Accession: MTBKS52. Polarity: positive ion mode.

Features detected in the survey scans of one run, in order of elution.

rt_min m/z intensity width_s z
6.32 430.098 7.5e1 4 -
6.33 482.287 3.3e1 2 -
6.35 457.081 4.2e1 3 -
6.35 102.017 1.7e1 13 -
6.37 186.954 4.0e1 19 -
6.39 806.135 7.3e1 5 -
6.39 177.054 4.8e1 5 -
6.39 743.149 4.1e1 4 -
6.39 799.176 3.8e1 4 -
6.39 858.206 2.8e1 4 -
6.39 575.140 1.9e1 3 -
6.40 817.115 8.3e1 4 -
6.40 1574.332 7.6e1 4 -
6.40 1539.295 7.0e1 3 1
6.40 1575.356 6.3e1 3 -
6.40 255.204 5.4e1 4 -
6.40 1576.325 4.1e1 3 -
6.40 725.121 2.9e1 5 -
6.40 1196.210 2.5e1 2 -
6.40 111.986 1.6e1 5 -
6.40 775.156 1.5e1 4 -
6.41 417.061 3.0e1 4 -
6.42 780.135 1.6e1 2 -
6.44 112.019 2.5e1 39 -
6.45 159.964 1.4e1 5 -
6.45 110.017 1.3e1 4 -
6.47 158.005 3.5e1 4 -
6.48 419.074 7.7e1 5 -
6.48 269.126 3.2e1 5 -
6.49 141.961 4.6e1 18 -
6.49 171.991 1.5e1 7 -
6.49 112.016 2.2e1 4 -
6.49 111.990 1.4e1 6 -
6.51 110.021 2.1e1 12 -
6.53 156.963 1.3e1 3 -
6.55 186.956 3.7e1 11 -
6.55 100.511 1.3e1 4 -
6.56 115.968 1.7e1 7 -
6.60 800.218 4.3e1 3 -
6.60 769.303 2.3e1 4 -
